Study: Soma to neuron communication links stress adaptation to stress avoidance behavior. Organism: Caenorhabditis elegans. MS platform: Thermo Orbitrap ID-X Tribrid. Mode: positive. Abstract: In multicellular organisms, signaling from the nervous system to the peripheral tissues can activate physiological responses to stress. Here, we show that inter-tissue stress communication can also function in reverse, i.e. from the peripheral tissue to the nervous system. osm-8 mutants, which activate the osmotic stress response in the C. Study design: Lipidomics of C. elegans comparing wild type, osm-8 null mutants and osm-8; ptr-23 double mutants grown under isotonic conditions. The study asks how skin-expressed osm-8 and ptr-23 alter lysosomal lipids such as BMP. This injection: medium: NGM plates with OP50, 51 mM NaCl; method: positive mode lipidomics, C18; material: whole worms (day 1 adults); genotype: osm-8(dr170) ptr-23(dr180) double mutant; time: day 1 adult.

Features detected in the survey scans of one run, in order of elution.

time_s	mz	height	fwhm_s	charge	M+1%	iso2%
130	579.2926	1.3e6	12	1	33	9
130	452.2770	4.9e5	8	1	24	-
130	395.0997	4.2e5	15	1	26	36
130	923.5102	1.8e5	71	-	-	-
130	566.3440	1.7e5	15	-	-	-
130	366.2638	1.6e5	14	-	-	-
132	317.1148	1.7e6	12	1	15	7
132	332.3310	7.0e5	11	1	28	-
132	421.2325	3.2e5	9	-	-	-
132	486.3551	3.0e5	12	1	24	-
132	698.4027	3.0e5	30	-	-	-
132	279.1493	2.2e5	9	-	-	-
132	630.4785	1.7e5	20	-	-	-
132	907.5156	1.6e5	91	-	-	-
132	301.1299	1.5e5	9	-	-	-
133	258.2426	5.8e5	12	1	21	-
133	386.3263	4.0e5	9	-	-	-
133	270.2790	2.0e5	9	-	-	-
133	888.5012	1.6e5	39	-	-	-
133	516.3059	1.5e5	9	-	-	-
135	692.3920	5.5e5	20	1	41	-
135	566.3215	3.0e5	23	1	32	-
135	391.3204	2.3e5	23	-	-	-
135	586.4523	2.1e5	21	1	36	-
135	314.2688	2.0e5	15	-	-	-
136	542.4261	2.6e5	23	-	-	-
136	351.2528	2.2e5	24	-	-	-
136	406.2797	1.7e5	79	-	-	-
138	655.8998	3.8e5	27	-	-	-
138	295.2630	3.5e5	20	1	24	-
138	498.3998	3.0e5	23	-	-	-
138	320.2583	2.5e5	12	-	-	-
138	355.2842	2.0e5	68	-	-	-
138	739.9714	2.0e5	27	-	-	-
138	634.3702	1.9e5	14	-	-	-
139	440.2770	7.4e5	6	-	-	-
139	598.3821	3.2e5	8	2	57	-
139	643.3800	2.5e5	32	-	-	-
139	288.1805	2.3e5	318	-	-	-
139	520.8167	2.1e5	27	2	62	-
139	422.2747	1.8e5	61	-	-	-
139	605.8917	1.5e5	39	-	-	-
141	424.3420	6.4e5	11	1	26	-
141	300.3260	2.4e5	12	-	-	-
141	532.3385	1.8e5	15	-	-	-
141	387.1928	1.6e5	11	-	-	-
141	730.4285	1.6e5	27	-	-	-
142	502.2925	1.7e6	9	1	29	-
142	706.4077	1.1e6	18	1	35	10
142	504.3064	4.1e5	9	-	-	-
142	454.3737	3.7e5	23	1	29	-
142	1040.6261	1.5e5	15	-	-	-
144	682.4076	7.9e5	21	1	38	-
144	642.3766	7.0e5	29	-	-	-
144	318.2274	1.6e5	80	-	-	-
145	410.3475	3.8e5	21	-	-	-
145	351.2893	2.4e5	58	-	-	-
145	656.3905	1.8e5	36	-	-	-
147	513.8089	5.1e5	8	-	-	-
147	337.2736	3.7e5	14	-	-	-
147	500.2749	3.3e5	8	-	-	-
147	674.4022	3.2e5	15	1	46	-
147	349.2948	2.9e5	17	-	-	-
147	1026.6107	2.8e5	8	-	-	-
147	380.2387	2.1e5	11	-	-	-
147	319.1945	1.5e5	144	-	-	-
148	272.2947	7.6e5	9	1	19	-
148	296.2583	6.5e5	12	-	-	-
148	305.2685	5.1e5	15	1	18	-
148	366.3212	2.2e5	20	-	-	-
148	581.3795	2.1e5	9	-	-	-
150	542.3217	6.5e5	11	1	26	-
150	327.2507	1.7e5	15	-	-	-
150	740.4725	1.6e5	30	-	-	-
151	440.2770	1.2e6	8	1	16	-
151	388.2693	2.7e5	62	-	-	-
151	416.3004	1.5e5	74	-	-	-
153	258.2215	4.0e5	12	-	-	-
153	756.4442	2.5e5	27	1	40	-
153	678.4781	1.8e5	15	-	-	-
153	680.4128	1.7e5	11	-	-	-
153	315.1801	1.7e5	131	-	-	-
153	644.4941	1.6e5	39	-	-	-
153	261.2423	1.5e5	17	-	-	-
154	580.3604	6.7e5	15	1	38	-
154	842.4530	2.6e5	8	1	40	-
154	291.2318	2.2e5	15	-	-	-
154	438.2696	1.9e5	62	-	-	-
154	692.4130	1.9e5	9	-	-	-
156	326.3780	6.1e5	11	1	26	-
156	622.3708	4.4e5	11	1	42	-
156	655.3979	3.6e5	29	-	-	-
156	372.3471	3.3e5	12	-	-	-
156	634.4522	2.8e5	15	1	39	-
156	462.2695	2.6e5	102	-	-	-
156	344.2067	2.2e5	322	-	-	-
156	718.4287	1.6e5	18	-	-	-
156	724.4184	1.6e5	26	1	44	-
156	323.1463	1.5e5	117	-	-	-
159	590.4261	3.6e5	14	1	42	-
